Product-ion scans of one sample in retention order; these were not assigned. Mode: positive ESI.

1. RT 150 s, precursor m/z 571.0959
m/e|I (%)
301.0720|100
302.0745|16
293.0133|13
303.0700|6
279.0929|5
204.0426|3
226.0293|3

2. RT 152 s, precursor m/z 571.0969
m/e|I (%)
301.0725|100
293.0128|13
302.0751|11
226.0244|4

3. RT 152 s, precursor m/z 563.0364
m/e|I (%)
293.0133|100
294.0148|15
363.0091|10
295.0081|9
156.0127|7
326.9882|6
279.0921|6
311.0233|6
344.9962|4
271.0316|4
308.9761|4

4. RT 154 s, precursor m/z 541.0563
m/e|I (%)
156.0115|100
271.0314|61
108.0450|13
272.0340|7
157.0149|7
273.0278|5
158.0084|3

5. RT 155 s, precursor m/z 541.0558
m/e|I (%)
156.0117|100
271.0312|59
108.0444|11
157.0160|7
272.0359|6
116.0278|4
158.0107|3

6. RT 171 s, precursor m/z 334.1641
m/e|I (%)
201.1138|100
229.1111|65
230.1116|36
275.1541|31
149.0591|29
302.1362|26
202.1185|18
105.0304|17
256.0901|15
200.1029|13
334.1625|10
228.1070|10
189.1102|9
274.1469|9
332.2185|8
158.1269|8
236.8828|7
229.2357|7

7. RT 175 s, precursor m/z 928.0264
m/e|I (%)
624.9924|100
626.9919|47
606.9832|35
626.0019|26
377.0009|24
608.9799|18
358.9928|15
627.9973|14
307.0008|10
610.9749|9
607.9861|8
628.9880|8
360.9923|6
379.0034|6
644.9920|5
469.9809|4
378.0002|4
609.9928|4

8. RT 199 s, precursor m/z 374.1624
m/e|I (%)
296.0916|100
310.1072|100
282.0748|69
238.0834|32
374.1585|19
331.2173|14
342.1253|13
311.1108|12
268.0613|11
239.0863|11
228.1022|11
210.0541|11
283.0803|10
313.2218|10
236.0693|9
181.9717|9
215.0920|8
214.9914|8

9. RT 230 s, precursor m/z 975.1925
m/e|I (%)
355.0446|100
356.0462|16
333.0658|14
357.0439|3

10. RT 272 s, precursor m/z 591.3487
m/e|I (%)
278.1898|100
279.1931|22
233.1326|19

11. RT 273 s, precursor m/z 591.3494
m/e|I (%)
278.1894|100
279.1929|19
233.1315|18
234.1355|4
191.0846|4

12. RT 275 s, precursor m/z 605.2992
m/e|I (%)
278.1899|100
233.1347|16
279.1918|15
170.8539|7
489.0405|7
339.1155|6
202.9834|6
233.1662|6
147.0008|6
539.0344|6
258.9056|5
365.1369|5
272.0854|5
278.2783|5
504.8456|5
554.0436|5
314.1526|5
285.0115|5

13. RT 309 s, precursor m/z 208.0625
m/e|I (%)
184.1120|100
182.0928|7
185.1203|5
150.0627|5
107.0655|5
168.0763|5
128.0615|5
77.0468|4
105.0712|4
153.0710|4
156.0914|3
173.0377|3

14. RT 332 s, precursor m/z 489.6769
m/e|I (%)
342.1163|100
333.1108|71
328.1008|60
268.0961|46
314.0853|31
319.0957|31
305.0803|14
388.1057|10
489.6769|9
343.1194|9
334.1066|9
269.0998|8
286.1062|7
329.1041|5
316.0849|5
370.0954|4
378.0857|4
294.1009|3

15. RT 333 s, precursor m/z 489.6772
m/e|I (%)
342.1166|100
333.1111|73
328.1008|62
268.0964|55
319.0959|34
314.0853|33
305.0802|15
388.1053|12
334.1029|9
489.6767|9
343.1194|9
286.1064|9
269.0999|9
316.0849|6
329.1042|5
378.0853|4
370.0951|4
294.1007|4

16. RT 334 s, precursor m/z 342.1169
m/e|I (%)
268.0961|100
334.0954|28
286.1069|26
316.0856|18
212.1066|16
269.0995|15
294.1002|13
298.0740|12
314.0845|9
184.1119|9
276.0905|8
328.1012|8
319.0946|7
258.0801|7
280.0641|7
305.0800|7
240.0685|6
333.1125|5

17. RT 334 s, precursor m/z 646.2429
m/e|I (%)
336.1199|100
268.0963|21
342.1166|10
337.1234|7
333.1121|6
286.1070|5
489.6773|4
314.1383|4
269.0995|4

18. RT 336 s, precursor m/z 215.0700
m/e|I (%)
184.1125|100
212.1056|99
185.1104|13
168.0837|12
213.1135|11
186.1154|10
182.0962|9
196.1111|8
149.9862|8
156.0797|7
172.1080|7
90.9030|7
212.8734|7
184.0755|6
183.1023|6
143.0762|6
139.0519|5
167.9613|5

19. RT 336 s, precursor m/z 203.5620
m/e|I (%)
184.1099|100
181.0406|62
116.9889|48
185.1134|42
168.0768|39
141.0195|36
98.9637|33
180.0036|32
187.0261|32
182.0973|31
130.9399|30
198.0877|30
127.0097|28
148.9382|28
156.0263|28
115.0503|27

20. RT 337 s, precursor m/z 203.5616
m/e|I (%)
184.1113|100
185.1183|72
168.0840|45
159.0694|40
132.9643|35
104.9123|33
121.0186|32
131.0493|31
134.0690|30
174.1102|30
201.0728|28
156.0822|27
151.0051|26
132.9057|26
143.0627|25
177.0602|24
149.0240|24
179.0440|24

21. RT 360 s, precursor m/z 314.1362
m/e|I (%)
268.0975|100
269.1009|21
286.1118|16
212.1061|15
240.0990|9
164.9256|6
216.8745|6
158.9223|6
192.8982|6
305.0881|6
149.0577|6
241.1134|5
184.0693|5
255.2285|5
98.9874|5

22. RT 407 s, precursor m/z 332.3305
m/e|I (%)
240.2688|100
332.3336|69
91.0566|36
241.2713|15
295.1936|13
149.0578|12
313.1974|11
197.0121|7
324.2263|7
171.0381|6
211.2447|6
295.2770|6
265.8814|6
168.8660|5
192.9504|5
253.2404|5

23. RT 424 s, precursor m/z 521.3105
m/e|I (%)
521.3096|100
311.9598|11
349.2083|7
233.0467|6
226.8944|6
463.2973|6
388.8727|6
376.0089|6
363.9715|6
208.0309|6
372.0515|5
402.7519|5
359.0929|5
409.7593|5
459.8790|5
311.9057|5

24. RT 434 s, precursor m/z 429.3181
m/e|I (%)
429.3180|100
324.3224|27
311.2922|14
175.9014|8
108.9539|8
354.8774|7
227.1273|7
215.0949|7
304.7806|7
246.9355|6
306.0003|6
390.8079|6
121.1030|6
187.0066|6
363.8475|6
302.8090|5
110.0733|5
372.7915|5

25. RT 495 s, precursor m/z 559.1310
m/e|I (%)
559.1325|100
357.0751|12
301.0571|10
287.0062|10
356.0732|9
288.0246|9
225.0561|8
223.0621|7
358.0658|6
373.1089|6
226.0454|6
227.0366|5
300.0627|5
303.0203|5
291.8366|5
211.9411|5
360.0255|5
151.1455|5

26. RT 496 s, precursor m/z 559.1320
m/e|I (%)
559.1333|100
223.0587|20
285.0151|17
300.0558|15
225.0425|13
287.0044|8
227.0465|7
275.9698|7
302.0660|6
224.0679|6
226.0424|6
249.0306|6
359.0570|6
428.7815|6
139.9973|6
235.1282|6
367.3431|6
95.0859|6

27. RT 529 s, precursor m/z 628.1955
m/e|I (%)
355.0693|100
299.0619|69
223.0606|43
225.0432|40
285.0094|36
356.0712|29
359.0315|24
371.1012|21
373.0800|18
167.0553|17
300.0630|16
357.0680|14
281.0518|12
341.0181|11
303.0194|10
224.0634|9
266.9997|8
360.0288|7

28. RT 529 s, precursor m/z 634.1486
m/e|I (%)
634.1505|100
357.0616|14
225.0567|11
301.0686|10
302.0651|9
356.0642|9
288.0018|8
270.9737|7
223.0607|7
358.0646|7
203.9013|6
285.0060|6
302.8326|6
599.5073|6
355.0658|6
226.0598|5
306.0320|5
289.0040|5

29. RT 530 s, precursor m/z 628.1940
m/e|I (%)
355.0684|100
299.0659|62
223.0651|62
225.0434|50
285.0085|41
359.0319|38
356.0715|31
266.9992|19
303.0246|16
268.9774|15
281.0476|15
371.0993|14
373.0811|14
224.0710|13
372.1028|12
357.0684|11
227.0234|9
297.0826|9

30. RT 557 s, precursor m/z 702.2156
m/e|I (%)
355.0695|100
359.0278|55
299.0621|52
223.0639|49
356.0677|32
225.0428|26
429.0866|23
357.0681|21
285.0079|20
281.0487|17
341.0161|16
360.0266|16
445.1268|14
373.0775|14
300.0624|12
371.1037|12
297.0845|11
167.0555|10

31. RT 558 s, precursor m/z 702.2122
m/e|I (%)
355.0694|100
359.0273|44
356.0696|40
299.0617|39
223.0631|38
285.0079|30
225.0450|29
429.0892|26
167.0530|22
357.0663|17
371.1115|16
281.0518|16
303.0191|15
300.0618|14
297.0799|13
373.0760|10
341.0143|10
375.0690|9

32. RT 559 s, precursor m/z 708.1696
m/e|I (%)
708.1662|100
226.0460|19
169.0485|14
227.0486|10
431.0901|9
224.0601|9
441.2943|9
308.8436|8
204.0800|8
324.8262|8
419.1012|8
281.2256|8
429.0942|8
430.7618|8
282.7859|7

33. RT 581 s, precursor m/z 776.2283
m/e|I (%)
355.0693|100
299.0597|61
223.0620|51
359.0285|48
371.0989|32
356.0750|25
429.0891|20
167.0543|19
360.0306|17
372.1008|16
281.0505|15
300.0637|13
225.0425|12
285.0065|10
373.0957|10
303.0188|9
297.0792|9
430.0906|9

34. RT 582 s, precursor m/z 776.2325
m/e|I (%)
355.0693|100
299.0616|75
359.0311|57
356.0719|29
429.0906|26
360.0247|26
371.0977|23
223.0635|21
285.0073|20
357.0672|18
300.0615|17
167.0528|16
281.0516|13
373.0795|13
341.0140|12
225.0402|12
239.0953|12
266.9957|9

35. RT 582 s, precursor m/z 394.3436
m/e|I (%)
394.3474|100
322.2518|18
134.0940|9
135.0999|6
242.1054|3
227.1026|3
157.9794|3
225.9882|3
184.8853|3
249.1611|3
111.0963|3
315.7885|3
247.0981|3
275.1165|3

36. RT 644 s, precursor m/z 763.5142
m/e|I (%)
101.0722|100
490.6531|12
254.8219|12
432.6960|7
428.6986|6
430.7061|6
568.9991|5
102.0761|5
202.8622|5
551.3322|5
196.8661|5
308.1816|5
490.1477|4
615.0012|4
356.0676|4
429.0842|4

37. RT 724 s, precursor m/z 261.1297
m/e|I (%)
261.1288|100
218.1419|10
217.1534|9
179.1047|9
189.0927|9
175.0897|8
147.0832|8
159.0883|7
133.9758|7
149.0571|6
220.1479|6
228.8930|6
174.0612|5
123.0446|5
183.0947|5
188.1229|5
116.9718|5
232.1574|5

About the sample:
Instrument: impact
Study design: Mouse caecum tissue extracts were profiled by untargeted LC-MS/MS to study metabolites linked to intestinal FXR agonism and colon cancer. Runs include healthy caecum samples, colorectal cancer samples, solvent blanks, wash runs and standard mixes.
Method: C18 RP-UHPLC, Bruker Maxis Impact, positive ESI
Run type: standard
Material: standard mix (sulfamethazine, sulfadimethoxine)
Project: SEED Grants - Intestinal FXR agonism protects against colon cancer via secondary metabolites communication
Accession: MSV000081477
